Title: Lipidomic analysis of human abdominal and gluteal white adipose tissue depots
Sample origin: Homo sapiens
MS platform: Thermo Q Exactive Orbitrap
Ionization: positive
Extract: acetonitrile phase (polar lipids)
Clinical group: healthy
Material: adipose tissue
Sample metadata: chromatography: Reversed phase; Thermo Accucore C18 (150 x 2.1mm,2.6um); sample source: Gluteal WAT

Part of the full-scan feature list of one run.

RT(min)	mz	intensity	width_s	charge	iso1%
33.09	735.2641	2.3e4	38	-	-
33.09	283.1549	2.2e4	33	-	-
33.14	420.7847	7.0e4	52	-	-
33.14	482.8056	4.5e4	30	-	-
33.14	630.2343	4.3e4	52	-	-
33.14	414.8175	4.1e4	35	-	-
33.14	758.5722	3.2e4	63	-	-
33.14	600.8505	3.0e4	57	-	-
33.14	420.9016	2.6e4	27	-	-
33.14	340.8735	2.4e4	19	-	-
33.14	454.2932	2.1e4	30	-	-
33.14	458.8611	2.1e4	36	-	-
33.18	408.8608	7.0e4	38	-	-
33.18	601.0510	4.4e4	35	-	-
33.18	518.7524	2.8e4	22	-	-
33.18	674.7918	2.8e4	55	-	-
33.18	351.2540	2.3e4	27	-	-
33.23	402.9037	1.1e5	66	-	-
33.23	752.6748	2.9e4	60	-	-
33.23	360.8935	2.5e4	46	-	-
33.23	496.7708	2.5e4	22	-	-
33.27	615.7263	4.2e4	38	-	-
33.27	400.9301	4.1e4	41	-	-
33.27	608.5551	3.6e4	38	-	-
33.27	358.8830	3.4e4	63	-	-
33.27	376.8214	3.2e4	63	-	-
33.27	417.8481	3.1e4	47	-	-
33.27	362.2549	2.3e4	22	-	-
33.27	508.7993	2.0e4	25	-	-
33.27	590.8285	2.0e4	16	-	-
33.27	296.8748	1.7e4	16	-	-
33.32	334.9158	1.3e5	77	-	-
33.32	430.7941	1.0e5	76	-	-
33.32	498.7823	5.6e4	90	-	-
33.32	300.0250	5.2e4	57	-	-
33.32	381.8995	4.2e4	49	-	-
33.32	341.8622	2.8e4	82	-	-
33.32	612.7607	2.8e4	52	-	-
33.32	436.8806	2.6e4	25	-	-
33.32	530.8889	2.6e4	36	-	-
33.32	316.9294	2.5e4	47	-	-
33.32	351.9871	2.5e4	27	-	-
33.32	518.4337	2.4e4	33	-	-
33.32	314.1971	2.1e4	33	-	-
33.36	326.9860	5.3e4	66	-	-
33.36	313.9114	4.4e4	49	-	-
33.36	284.9389	4.1e4	60	-	-
33.36	357.9559	3.9e4	55	-	-
33.36	279.0332	3.0e4	66	-	-
33.36	280.9941	3.0e4	49	-	-
33.36	373.9694	2.9e4	33	-	-
33.36	394.9739	2.4e4	25	-	-
33.36	288.2180	2.2e4	30	-	-
33.36	399.3483	2.1e4	33	-	-
33.36	340.2603	1.9e4	63	-	-
33.41	628.7403	2.9e4	63	-	-
33.41	601.2179	2.8e4	22	-	-
33.41	264.9674	2.5e4	55	-	-
33.41	659.5855	2.4e4	33	-	-
33.41	668.7760	2.2e4	41	-	-
33.45	637.7386	3.7e4	71	-	-
33.45	459.8479	2.6e4	49	-	-
33.45	315.9089	2.6e4	76	-	-
33.45	436.9297	2.4e4	30	-	-
33.45	852.7991	1.9e4	47	-	-
33.45	286.2021	1.9e4	41	-	-
33.45	484.8956	1.9e4	33	-	-
33.45	344.2999	1.9e4	14	-	-
33.50	464.8747	6.7e4	79	-	-
33.50	456.9445	3.7e4	66	-	-
33.50	376.8721	2.9e4	63	-	-
33.50	414.8973	2.4e4	16	-	-
33.50	600.7884	2.2e4	41	-	-
33.50	540.9096	2.2e4	33	-	-
33.50	437.9136	2.1e4	41	-	-
33.50	354.8863	2.0e4	11	-	-
33.50	318.2283	2.0e4	14	-	-
33.50	354.9379	1.8e4	14	-	-
33.55	403.8331	5.1e4	63	-	-
33.55	307.9549	5.0e4	77	-	-
33.55	292.9429	4.0e4	68	-	-
33.55	348.9331	3.5e4	76	-	-
33.55	684.7538	2.5e4	55	-	-
33.55	258.1710	2.0e4	73	-	-
33.59	367.9648	4.2e4	82	-	-
33.59	610.8109	3.2e4	81	-	-
33.59	527.8347	2.7e4	55	-	-
33.59	370.9158	2.5e4	55	-	-
33.59	273.1338	2.5e4	90	-	-
33.59	325.9177	2.4e4	52	-	-
33.59	388.3068	2.3e4	60	-	-
33.64	385.9034	4.1e4	66	-	-
33.64	266.9282	3.2e4	66	-	-
33.64	708.8490	2.8e4	14	-	-
33.64	440.8112	2.5e4	68	-	-
33.64	616.7678	2.4e4	22	-	-
33.64	752.7415	2.3e4	41	-	-
33.68	486.8089	3.3e4	74	-	-
33.68	475.3837	2.2e4	57	-	-
33.68	504.8191	2.0e4	25	-	-
33.68	433.8982	1.9e4	19	-	-
33.73	554.7962	6.2e4	84	-	-
33.73	430.8749	2.9e4	81	-	-
33.73	347.8996	2.6e4	68	-	-
33.73	496.8236	2.5e4	79	-	-
33.73	542.8238	2.5e4	47	-	-
33.73	594.8332	2.5e4	30	-	-
33.73	292.9865	2.2e4	44	-	-
33.73	447.7845	2.1e4	36	-	-
33.73	878.8175	2.1e4	30	-	-
33.77	546.8662	2.8e4	66	-	-
33.77	445.9610	2.6e4	44	-	-
33.77	295.1539	1.8e4	25	-	-
33.82	615.7257	2.9e4	14	-	-
33.82	300.2624	2.5e4	76	-	-
33.82	288.1815	2.3e4	55	-	-
33.82	503.3787	2.0e4	19	-	-
33.82	298.2022	1.9e4	62	-	-
33.82	404.2655	1.7e4	22	-	-
33.87	678.7977	2.8e4	57	-	-
33.87	864.7674	2.3e4	52	-	-
33.87	360.2389	2.2e4	82	-	-
33.87	684.6142	2.2e4	38	-	-
33.96	645.0761	2.8e4	35	-	-
33.96	712.6103	2.2e4	25	-	-
34.05	296.8646	2.3e4	84	-	-
34.05	337.2363	2.0e4	52	-	-
34.05	639.7743	1.9e4	19	-	-
34.09	299.1496	1.9e4	25	-	-
34.14	659.7514	2.4e4	25	-	-
34.14	283.1551	2.2e4	33	-	-
34.14	367.2484	1.8e4	19	-	-
34.14	446.8288	1.8e4	22	-	-
34.23	518.4327	2.3e4	27	-	-
34.23	390.2496	2.2e4	82	-	-
34.23	587.5454	1.9e4	19	-	-
34.23	280.2127	1.8e4	22	-	-
34.27	391.3260	2.0e4	19	-	-
34.27	390.2860	1.7e4	13	-	-
34.32	593.3785	3.8e4	54	-	-
34.45	440.3184	2.3e4	32	-	-
34.45	388.2702	2.1e4	43	-	-
34.50	652.2465	2.6e4	16	-	-
34.50	515.8331	2.2e4	13	-	-
34.50	696.4400	1.9e4	19	-	-
34.54	339.2538	2.2e4	24	-	-
34.59	630.4010	2.8e4	29	-	-
34.59	454.2924	2.0e4	16	-	-
34.59	273.1855	1.8e4	24	-	-
34.63	289.2493	2.1e4	16	-	-
34.63	299.1493	2.1e4	13	-	-
34.63	444.3328	1.9e4	27	-	-
34.81	475.3109	1.8e4	24	-	-
